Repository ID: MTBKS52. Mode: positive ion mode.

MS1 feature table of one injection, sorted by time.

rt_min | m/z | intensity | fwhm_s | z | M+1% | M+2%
15.64 | 610.636 | 3.7e1 | 4 | - | - | -
15.64 | 539.533 | 2.5e1 | 3 | - | - | -
15.64 | 383.273 | 1.9e1 | 4 | - | - | -
15.64 | 158.969 | 1.7e1 | 6 | - | - | -
15.64 | 112.093 | 1.7e1 | 6 | - | - | -
15.64 | 643.597 | 1.7e1 | 5 | - | - | -
15.64 | 583.599 | 1.5e1 | 4 | - | - | -
15.65 | 562.548 | 5.0e1 | 5 | - | - | -
15.65 | 662.670 | 4.3e1 | 5 | - | - | -
15.65 | 581.579 | 2.9e1 | 6 | - | - | -
15.65 | 623.628 | 2.8e1 | 4 | - | - | -
15.65 | 619.599 | 2.6e1 | 5 | - | - | -
15.66 | 554.566 | 5.0e1 | 7 | 1 | 47 | -
15.66 | 579.576 | 3.9e1 | 11 | - | - | -
15.66 | 664.677 | 3.5e1 | 9 | - | - | -
15.66 | 453.790 | 2.1e1 | 7 | - | - | -
15.67 | 524.523 | 4.8e1 | 22 | - | - | -
15.67 | 145.959 | 4.3e1 | 14 | - | - | -
15.67 | 526.540 | 3.8e1 | 5 | - | - | -
15.67 | 638.649 | 3.2e1 | 6 | - | - | -
15.67 | 539.544 | 3.2e1 | 5 | - | - | -
15.67 | 575.535 | 2.7e1 | 6 | - | - | -
15.67 | 561.520 | 2.5e1 | 10 | - | - | -
15.67 | 136.024 | 1.3e1 | 11 | - | - | -
15.67 | 627.673 | 1.0e1 | 6 | - | - | -
15.68 | 646.637 | 3.9e1 | 7 | - | - | -
15.68 | 534.502 | 3.8e1 | 4 | - | - | -
15.68 | 658.623 | 3.3e1 | 9 | - | - | -
15.68 | 644.611 | 3.1e1 | 5 | - | - | -
15.68 | 429.409 | 3.0e1 | 5 | - | - | -
15.68 | 551.545 | 3.0e1 | 7 | - | - | -
15.68 | 609.611 | 2.9e1 | 7 | - | - | -
15.68 | 486.258 | 2.4e1 | 4 | - | - | -
15.68 | 661.659 | 1.8e1 | 5 | - | - | -
15.68 | 470.477 | 1.3e1 | 3 | - | - | -
15.68 | 740.693 | 1.2e1 | 5 | - | - | -
15.68 | 117.963 | 1.2e1 | 6 | - | - | -
15.69 | 508.492 | 2.8e1 | 10 | - | - | -
15.69 | 639.668 | 2.3e1 | 7 | - | - | -
15.69 | 679.694 | 2.0e1 | 3 | - | - | -
15.69 | 702.695 | 2.0e1 | 7 | - | - | -
15.69 | 518.478 | 1.9e1 | 2 | - | - | -
15.69 | 544.490 | 1.8e1 | 5 | - | - | -
15.69 | 734.739 | 1.5e1 | 3 | - | - | -
15.69 | 490.433 | 1.1e1 | 3 | - | - | -
15.69 | 666.680 | 3.2e1 | 6 | - | - | -
15.69 | 535.510 | 2.2e1 | 6 | - | - | -
15.69 | 657.610 | 1.4e1 | 5 | - | - | -
15.69 | 244.888 | 1.3e1 | 6 | - | - | -
15.70 | 540.557 | 5.5e1 | 7 | - | - | -
15.70 | 642.587 | 3.6e1 | 9 | - | - | -
15.70 | 656.617 | 2.9e1 | 7 | - | - | -
15.70 | 482.473 | 2.3e1 | 9 | - | - | -
15.70 | 716.717 | 1.9e1 | 7 | - | - | -
15.70 | 500.515 | 1.7e1 | 4 | - | - | -
15.70 | 928.268 | 1.3e1 | 4 | - | - | -
15.71 | 549.520 | 2.8e1 | 3 | - | - | -
15.71 | 528.554 | 2.0e1 | 6 | - | - | -
15.71 | 357.270 | 1.8e1 | 4 | - | - | -
15.71 | 497.492 | 1.6e1 | 13 | - | - | -
15.71 | 100.963 | 1.5e1 | 5 | - | - | -
15.72 | 522.502 | 4.4e1 | 5 | - | - | -
15.72 | 676.679 | 4.4e1 | 8 | - | - | -
15.72 | 586.526 | 3.0e1 | 6 | - | - | -
15.72 | 532.491 | 2.5e1 | 9 | - | - | -
15.72 | 611.634 | 2.1e1 | 4 | - | - | -
15.72 | 558.505 | 1.8e1 | 3 | - | - | -
15.73 | 539.535 | 3.3e1 | 16 | - | - | -
15.73 | 688.682 | 3.0e1 | 12 | - | - | -
15.73 | 530.475 | 1.7e1 | 8 | - | - | -
15.73 | 697.662 | 1.5e1 | 7 | - | - | -
15.74 | 628.585 | 3.4e1 | 17 | - | - | -
15.74 | 640.688 | 1.8e1 | 5 | - | - | -
15.74 | 725.678 | 1.0e1 | 4 | - | - | -
15.75 | 622.633 | 5.0e1 | 23 | - | - | -
15.75 | 602.573 | 4.6e1 | 5 | - | - | -
15.75 | 654.623 | 3.3e1 | 3 | - | - | -
15.75 | 506.473 | 2.4e1 | 13 | - | - | -
15.75 | 645.612 | 2.4e1 | 5 | - | - | -
15.75 | 612.545 | 2.4e1 | 5 | - | - | -
15.75 | 667.689 | 2.2e1 | 3 | - | - | -
15.75 | 445.323 | 1.9e1 | 5 | - | - | -
15.75 | 487.263 | 1.7e1 | 5 | - | - | -
15.75 | 516.452 | 1.1e1 | 6 | - | - | -
15.75 | 512.412 | 1.0e1 | 4 | - | - | -
15.75 | 593.589 | 3.5e1 | 11 | - | - | -
15.75 | 662.648 | 3.2e1 | 3 | - | - | -
15.75 | 589.559 | 3.1e1 | 16 | - | - | -
15.75 | 940.630 | 2.1e1 | 4 | - | - | -
15.75 | 583.605 | 2.0e1 | 10 | - | - | -
15.75 | 627.554 | 1.7e1 | 6 | - | - | -
15.76 | 510.502 | 4.6e1 | 14 | - | - | -
15.76 | 141.987 | 4.6e1 | 5 | - | - | -
15.76 | 563.541 | 3.0e1 | 7 | - | - | -
15.76 | 509.488 | 2.7e1 | 9 | - | - | -
15.76 | 665.679 | 2.4e1 | 7 | - | - | -
15.76 | 600.430 | 2.3e1 | 5 | - | - | -
15.76 | 535.501 | 2.1e1 | 4 | - | - | -
15.76 | 484.493 | 2.0e1 | 12 | - | - | -
15.76 | 101.967 | 1.5e1 | 7 | - | - | -
15.76 | 716.192 | 1.1e1 | 4 | - | - | -
15.77 | 560.523 | 4.3e1 | 11 | - | - | -
15.77 | 690.674 | 2.8e1 | 6 | - | - | -
15.77 | 692.689 | 2.5e1 | 9 | - | - | -
15.77 | 696.668 | 2.0e1 | 6 | - | - | -
15.77 | 380.341 | 1.7e1 | 6 | - | - | -
15.77 | 399.325 | 1.6e1 | 4 | - | - | -
15.77 | 575.423 | 1.1e1 | 4 | - | - | -
15.78 | 933.651 | 5.4e1 | 6 | 1 | 45 | -
15.78 | 623.634 | 3.0e1 | 5 | - | - | -
15.78 | 674.669 | 3.0e1 | 4 | - | - | -
15.78 | 145.962 | 2.8e1 | 4 | - | - | -
15.78 | 975.567 | 2.7e1 | 3 | - | - | -
15.78 | 597.618 | 2.5e1 | 6 | - | - | -
15.78 | 486.271 | 2.3e1 | 7 | - | - | -
15.78 | 470.481 | 2.0e1 | 9 | - | - | -
15.78 | 138.980 | 1.7e1 | 4 | - | - | -
15.78 | 684.634 | 1.5e1 | 3 | - | - | -
15.78 | 356.197 | 1.5e1 | 3 | - | - | -
15.79 | 397.214 | 5.5e1 | 4 | - | - | -
15.79 | 540.551 | 5.1e1 | 14 | - | - | -
15.79 | 624.643 | 4.4e1 | 12 | - | - | -
15.79 | 650.670 | 4.1e1 | 7 | - | - | -
15.79 | 339.349 | 3.6e1 | 11 | - | - | -
15.79 | 617.581 | 2.7e1 | 4 | - | - | -
15.79 | 575.538 | 2.6e1 | 12 | - | - | -
15.79 | 573.497 | 2.6e1 | 4 | - | - | -
15.79 | 713.678 | 1.6e1 | 4 | - | - | -
15.79 | 619.436 | 1.5e1 | 4 | - | - | -
15.79 | 250.183 | 1.3e1 | 6 | - | - | -
15.80 | 550.544 | 5.7e1 | 5 | - | - | -
15.80 | 556.592 | 2.9e1 | 11 | - | - | -
15.80 | 587.541 | 2.8e1 | 4 | - | - | -
15.80 | 413.285 | 2.7e1 | 5 | - | - | -
15.80 | 637.393 | 2.5e1 | 6 | - | - | -
15.80 | 643.591 | 2.3e1 | 9 | - | - | -
15.80 | 507.473 | 1.7e1 | 7 | - | - | -
15.80 | 429.423 | 1.2e1 | 3 | - | - | -
15.80 | 243.893 | 5.6e1 | 5 | - | - | -
15.80 | 610.623 | 4.3e1 | 5 | - | - | -
15.80 | 635.636 | 3.7e1 | 6 | - | - | -
15.80 | 605.584 | 3.7e1 | 11 | - | - | -
15.80 | 694.697 | 3.6e1 | 7 | - | - | -
15.80 | 607.601 | 3.4e1 | 16 | - | - | -
15.80 | 354.199 | 3.4e1 | 6 | - | - | -
15.80 | 595.598 | 3.4e1 | 9 | - | - | -
15.80 | 649.642 | 3.4e1 | 4 | - | - | -
15.80 | 663.668 | 2.4e1 | 7 | - | - | -
15.80 | 514.543 | 1.3e1 | 4 | - | - | -
15.81 | 620.618 | 5.3e1 | 14 | - | - | -
15.81 | 596.616 | 5.0e1 | 7 | - | - | -
15.81 | 524.517 | 4.9e1 | 8 | - | - | -
15.81 | 632.607 | 4.7e1 | 5 | - | - | -
15.81 | 652.672 | 3.4e1 | 11 | - | - | -
15.81 | 603.561 | 3.1e1 | 11 | - | - | -
15.81 | 645.609 | 2.8e1 | 4 | - | - | -
15.81 | 549.513 | 2.6e1 | 6 | - | - | -
15.81 | 558.504 | 2.5e1 | 7 | - | - | -
15.81 | 547.496 | 2.5e1 | 9 | - | - | -
15.81 | 927.242 | 1.9e1 | 6 | - | - | -
15.81 | 517.370 | 1.1e1 | 3 | - | - | -
15.82 | 616.583 | 4.9e1 | 12 | - | - | -
15.82 | 526.535 | 3.9e1 | 33 | - | - | -
15.82 | 644.601 | 3.6e1 | 8 | - | - | -
15.82 | 145.959 | 3.0e1 | 11 | - | - | -
15.82 | 572.507 | 2.9e1 | 5 | - | - | -
15.82 | 706.713 | 2.5e1 | 4 | - | - | -
15.82 | 665.665 | 2.2e1 | 4 | - | - | -
15.82 | 112.090 | 1.7e1 | 8 | - | - | -
15.82 | 499.499 | 1.1e1 | 8 | - | - | -
15.83 | 590.573 | 5.5e1 | 27 | - | - | -
15.83 | 554.561 | 5.3e1 | 5 | - | - | -
15.83 | 621.611 | 3.4e1 | 5 | - | - | -
15.83 | 666.680 | 3.3e1 | 5 | - | - | -
15.83 | 223.993 | 3.3e1 | 15 | - | - | -
15.83 | 575.526 | 2.8e1 | 4 | - | - | -
15.83 | 625.654 | 2.3e1 | 4 | - | - | -
15.83 | 687.648 | 2.2e1 | 6 | - | - | -
15.83 | 165.992 | 2.2e1 | 7 | - | - | -
15.83 | 953.585 | 1.4e1 | 6 | - | - | -
15.84 | 581.588 | 3.7e1 | 5 | - | - | -
15.84 | 498.503 | 3.5e1 | 16 | - | - | -
15.84 | 553.561 | 3.1e1 | 11 | - | - | -
15.84 | 579.577 | 2.9e1 | 3 | - | - | -
15.84 | 561.527 | 2.9e1 | 6 | - | - | -
15.84 | 587.531 | 2.4e1 | 4 | - | - | -
15.84 | 618.423 | 1.8e1 | 5 | - | - | -
15.84 | 629.566 | 1.6e1 | 3 | - | - | -
15.85 | 650.658 | 4.0e1 | 2 | - | - | -
15.85 | 642.606 | 3.7e1 | 8 | - | - | -
15.85 | 680.714 | 2.2e1 | 6 | - | - | -
15.85 | 101.013 | 1.7e1 | 8 | - | - | -
15.85 | 707.705 | 1.2e1 | 5 | - | - | -
15.85 | 526.431 | 1.1e1 | 3 | - | - | -
15.86 | 186.981 | 3.3e1 | 5 | - | - | -
15.86 | 712.667 | 2.2e1 | 5 | - | - | -
15.86 | 528.432 | 2.0e1 | 3 | - | - | -
15.86 | 527.545 | 2.0e1 | 6 | - | - | -
15.86 | 484.506 | 1.3e1 | 3 | - | - | -
15.86 | 577.541 | 3.6e1 | 5 | - | - | -
15.86 | 609.618 | 3.3e1 | 11 | - | - | -
15.86 | 600.550 | 3.2e1 | 4 | - | - | -
15.86 | 245.885 | 3.1e1 | 13 | - | - | -
15.86 | 570.603 | 2.7e1 | 5 | - | - | -
15.86 | 494.475 | 2.4e1 | 14 | - | - | -
15.86 | 663.479 | 1.4e1 | 4 | - | - | -
15.86 | 698.685 | 1.4e1 | 5 | - | - | -
15.86 | 705.711 | 1.1e1 | 5 | - | - | -
15.87 | 648.653 | 5.1e1 | 14 | - | - | -
15.87 | 614.556 | 3.5e1 | 4 | - | - | -
15.87 | 401.289 | 2.8e1 | 12 | - | - | -
15.87 | 704.683 | 2.4e1 | 7 | - | - | -
15.87 | 482.473 | 1.9e1 | 5 | - | - | -
15.87 | 559.506 | 1.9e1 | 17 | - | - | -
15.87 | 667.700 | 1.6e1 | 3 | - | - | -
15.88 | 243.891 | 5.0e1 | 7 | - | - | -
15.88 | 536.522 | 5.0e1 | 13 | - | - | -
15.88 | 658.630 | 3.5e1 | 8 | - | - | -
15.88 | 534.504 | 3.4e1 | 16 | - | - | -
15.88 | 508.487 | 3.0e1 | 20 | - | - | -
15.88 | 692.709 | 2.9e1 | 3 | - | - | -
15.88 | 714.691 | 2.4e1 | 7 | - | - | -
15.88 | 542.563 | 2.2e1 | 9 | - | - | -
15.89 | 634.636 | 5.1e1 | 6 | - | - | -
15.89 | 520.488 | 3.2e1 | 15 | - | - | -
15.89 | 525.525 | 3.2e1 | 24 | - | - | -
15.89 | 495.481 | 1.2e1 | 3 | - | - | -
15.90 | 633.618 | 4.0e1 | 16 | - | - | -
15.90 | 599.414 | 3.4e1 | 3 | - | - | -
15.90 | 685.633 | 2.1e1 | 3 | - | - | -
15.90 | 105.959 | 2.0e1 | 9 | - | - | -
15.90 | 142.995 | 1.6e1 | 7 | - | - | -
15.90 | 138.983 | 1.6e1 | 11 | - | - | -
15.90 | 742.711 | 1.5e1 | 4 | - | - | -
15.90 | 738.492 | 1.3e1 | 6 | - | - | -
15.91 | 636.644 | 5.5e1 | 18 | - | - | -
15.91 | 588.552 | 5.0e1 | 7 | - | - | -
15.91 | 660.645 | 4.5e1 | 40 | - | - | -
15.91 | 674.662 | 3.7e1 | 10 | - | - | -
15.91 | 357.263 | 3.0e1 | 5 | - | - | -
15.91 | 384.354 | 3.0e1 | 14 | - | - | -
15.91 | 385.292 | 2.4e1 | 4 | - | - | -
15.91 | 535.506 | 2.1e1 | 5 | - | - | -
15.91 | 286.908 | 1.3e1 | 5 | - | - | -
15.91 | 730.694 | 1.2e1 | 4 | - | - | -
15.91 | 650.670 | 5.2e1 | 6 | - | - | -
15.91 | 662.657 | 4.9e1 | 14 | - | - | -
15.91 | 630.606 | 4.5e1 | 13 | - | - | -
15.91 | 624.653 | 4.2e1 | 4 | - | - | -
15.91 | 670.630 | 3.3e1 | 9 | 1 | 64 | -
15.91 | 603.573 | 3.1e1 | 4 | - | - | -
15.91 | 827.507 | 2.1e1 | 5 | - | - | -
15.91 | 486.499 | 1.7e1 | 4 | - | - | -
15.91 | 419.310 | 1.1e1 | 4 | - | - | -
15.92 | 579.567 | 4.5e1 | 7 | - | - | -
15.92 | 609.607 | 3.8e1 | 5 | - | - | -
15.92 | 635.629 | 3.1e1 | 5 | - | - | -
15.92 | 223.989 | 2.9e1 | 5 | - | - | -
15.92 | 521.496 | 2.1e1 | 3 | - | - | -
15.92 | 528.546 | 1.8e1 | 7 | - | - | -
15.92 | 513.524 | 1.4e1 | 8 | - | - | -
15.93 | 618.595 | 5.3e1 | 25 | - | - | -
15.93 | 638.646 | 5.2e1 | 4 | - | - | -
15.93 | 664.670 | 4.4e1 | 13 | - | - | -
15.93 | 574.537 | 4.1e1 | 8 | - | - | -
15.93 | 605.575 | 3.1e1 | 4 | - | - | -
15.93 | 676.666 | 2.6e1 | 4 | - | - | -
15.93 | 682.643 | 1.6e1 | 6 | - | - | -
15.93 | 408.370 | 1.2e1 | 5 | - | - | -
15.94 | 562.537 | 5.6e1 | 28 | 1 | 53 | -
15.94 | 642.599 | 3.3e1 | 8 | - | - | -
15.94 | 773.535 | 3.2e1 | 4 | - | - | -
15.94 | 182.193 | 3.0e1 | 8 | - | - | -
15.94 | 665.690 | 2.8e1 | 4 | - | - | -
15.94 | 673.657 | 2.3e1 | 3 | - | - | -
15.94 | 484.495 | 2.3e1 | 7 | - | - | -
15.94 | 494.463 | 2.2e1 | 6 | - | - | -
15.94 | 490.439 | 1.1e1 | 4 | - | - | -
15.95 | 611.491 | 4.2e1 | 7 | - | - | -
15.95 | 652.676 | 3.5e1 | 7 | - | - | -
15.95 | 589.552 | 2.8e1 | 2 | - | - | -
15.95 | 643.599 | 2.5e1 | 8 | - | - | -
15.95 | 737.498 | 2.2e1 | 6 | - | - | -
15.95 | 556.580 | 2.2e1 | 5 | - | - | -
15.95 | 626.554 | 2.1e1 | 7 | - | - | -
15.95 | 720.727 | 1.9e1 | 8 | - | - | -
15.95 | 487.355 | 1.4e1 | 4 | - | - | -
15.96 | 632.615 | 5.3e1 | 27 | - | - | -
15.96 | 522.502 | 5.0e1 | 9 | - | - | -
15.96 | 611.474 | 4.9e1 | 8 | - | - | -
15.96 | 773.517 | 4.2e1 | 4 | - | - | -
15.96 | 603.563 | 3.4e1 | 10 | - | - | -
15.96 | 659.625 | 3.2e1 | 4 | - | - | -
15.96 | 666.690 | 2.7e1 | 8 | - | - | -
15.96 | 737.475 | 2.5e1 | 4 | - | - | -
15.96 | 521.478 | 2.2e1 | 4 | - | - | -
15.96 | 730.713 | 1.8e1 | 5 | - | - | -
15.96 | 699.660 | 1.8e1 | 6 | - | - | -
15.96 | 115.970 | 1.7e1 | 8 | - | - | -
15.96 | 710.676 | 1.4e1 | 4 | - | - | -
15.96 | 100.963 | 1.2e1 | 5 | - | - | -
15.97 | 644.607 | 4.2e1 | 8 | - | - | -
15.97 | 621.610 | 3.5e1 | 4 | - | - | -
15.97 | 600.561 | 3.2e1 | 6 | - | - | -
15.97 | 464.400 | 1.6e1 | 6 | - | - | -
15.97 | 483.361 | 1.2e1 | 5 | - | - | -
15.97 | 540.559 | 4.3e1 | 9 | 1 | 54 | -
15.97 | 567.575 | 3.8e1 | 16 | - | - | -
15.97 | 385.301 | 3.4e1 | 3 | - | - | -
15.97 | 663.657 | 3.1e1 | 6 | - | - | -
15.97 | 587.538 | 3.0e1 | 4 | - | - | -
15.97 | 532.478 | 2.7e1 | 3 | - | - | -
15.97 | 494.477 | 2.0e1 | 5 | - | - | -
15.97 | 679.691 | 2.0e1 | 3 | - | - | -
15.97 | 443.332 | 1.7e1 | 5 | - | - | -
15.97 | 774.544 | 1.7e1 | 3 | - | - | -
15.97 | 513.511 | 1.5e1 | 6 | - | - | -
15.98 | 577.555 | 4.6e1 | 13 | - | - | -
15.98 | 614.571 | 3.7e1 | 5 | - | - | -
15.98 | 616.431 | 3.4e1 | 5 | - | - | -
15.98 | 688.671 | 2.8e1 | 8 | - | - | -
15.98 | 700.680 | 2.7e1 | 7 | - | - | -
15.98 | 611.630 | 2.5e1 | 6 | - | - | -
15.98 | 706.720 | 2.5e1 | 5 | - | - | -
15.99 | 646.629 | 5.5e1 | 16 | - | - | -
15.99 | 406.338 | 5.1e1 | 5 | - | - | -
15.99 | 548.514 | 3.9e1 | 5 | - | - | -
15.99 | 637.644 | 3.4e1 | 3 | - | - | -
15.99 | 317.215 | 2.9e1 | 4 | - | - | -
15.99 | 558.511 | 2.5e1 | 4 | - | - | -
15.99 | 655.599 | 2.3e1 | 10 | - | - | -
15.99 | 136.027 | 1.6e1 | 17 | - | - | -
15.99 | 702.548 | 1.5e1 | 4 | - | - | -
16.00 | 590.573 | 5.6e1 | 7 | - | - | -
16.00 | 633.424 | 4.2e1 | 6 | - | - | -
16.00 | 615.413 | 3.5e1 | 4 | - | - | -
16.00 | 672.635 | 3.2e1 | 3 | - | - | -
16.00 | 645.607 | 2.6e1 | 6 | - | - | -
16.00 | 506.469 | 2.0e1 | 3 | - | - | -
16.00 | 528.427 | 2.0e1 | 6 | - | - | -
16.00 | 720.740 | 1.8e1 | 6 | - | - | -
16.00 | 570.615 | 1.5e1 | 6 | - | - | -
16.01 | 524.525 | 5.6e1 | 8 | - | - | -
16.01 | 624.635 | 5.3e1 | 7 | - | - | -
16.01 | 596.614 | 4.8e1 | 7 | - | - | -
16.01 | 565.555 | 4.1e1 | 30 | - | - | -
16.01 | 649.421 | 2.8e1 | 4 | 1 | 62 | -
16.01 | 673.639 | 2.6e1 | 2 | - | - | -
16.01 | 693.699 | 2.4e1 | 13 | - | - | -
16.01 | 482.469 | 2.0e1 | 5 | - | - | -
16.02 | 607.604 | 4.3e1 | 16 | - | - | -
16.02 | 630.588 | 4.0e1 | 7 | - | - | -
16.02 | 927.255 | 2.6e1 | 3 | - | - | -
16.02 | 487.367 | 1.8e1 | 4 | - | - | -
16.02 | 470.474 | 1.7e1 | 5 | - | - | -
16.02 | 101.010 | 1.4e1 | 7 | - | - | -
16.02 | 602.564 | 4.6e1 | 11 | - | - | -
16.02 | 243.894 | 4.2e1 | 3 | - | - | -
16.02 | 647.631 | 3.6e1 | 11 | - | - | -
16.02 | 569.586 | 2.9e1 | 9 | - | - | -
16.02 | 560.527 | 2.9e1 | 7 | - | - | -
16.02 | 612.637 | 2.6e1 | 6 | - | - | -
16.02 | 223.993 | 2.5e1 | 6 | - | - | -
16.02 | 706.694 | 2.4e1 | 7 | - | - | -
16.02 | 142.991 | 2.1e1 | 4 | - | - | -
16.02 | 136.023 | 1.4e1 | 4 | - | - | -
16.03 | 548.522 | 4.1e1 | 12 | - | - | -
16.03 | 553.552 | 3.9e1 | 14 | - | - | -
16.03 | 637.651 | 3.4e1 | 4 | - | - | -
16.03 | 651.657 | 2.9e1 | 4 | - | - | -
16.03 | 385.287 | 2.5e1 | 4 | - | - | -
16.03 | 489.354 | 1.4e1 | 4 | - | - | -
16.04 | 676.673 | 4.0e1 | 8 | - | - | -
16.04 | 674.668 | 3.9e1 | 6 | - | - | -
16.04 | 656.609 | 3.1e1 | 12 | - | - | -
16.04 | 549.524 | 2.6e1 | 4 | - | - | -
16.04 | 782.577 | 2.3e1 | 8 | - | - | -
16.04 | 559.508 | 2.2e1 | 5 | - | - | -
16.04 | 523.507 | 2.1e1 | 4 | - | - | -
16.04 | 928.243 | 1.6e1 | 5 | - | - | -
16.04 | 514.545 | 1.6e1 | 3 | - | - | -
16.04 | 101.010 | 1.4e1 | 7 | - | - | -
16.05 | 406.343 | 5.3e1 | 8 | - | - | -
16.05 | 649.639 | 3.7e1 | 13 | - | - | -
16.05 | 243.891 | 3.5e1 | 4 | - | - | -
16.05 | 537.520 | 3.3e1 | 13 | - | - | -
16.05 | 658.618 | 3.1e1 | 4 | - | - | -
16.05 | 661.657 | 3.0e1 | 5 | - | - | -
16.05 | 293.288 | 2.4e1 | 2 | - | - | -
16.05 | 511.497 | 2.4e1 | 11 | - | - | -
16.05 | 521.488 | 2.2e1 | 9 | - | - | -
16.05 | 145.957 | 1.9e1 | 3 | - | - | -
16.05 | 533.490 | 1.6e1 | 8 | - | - | -
16.05 | 679.709 | 1.5e1 | 4 | - | - | -
16.05 | 170.103 | 1.4e1 | 7 | - | - | -
16.06 | 582.599 | 5.8e1 | 20 | - | - | -
16.06 | 498.501 | 2.3e1 | 3 | - | - | -
16.06 | 639.668 | 2.2e1 | 4 | - | - | -
16.06 | 654.682 | 1.9e1 | 6 | - | - | -
16.06 | 682.622 | 1.8e1 | 4 | - | - | -
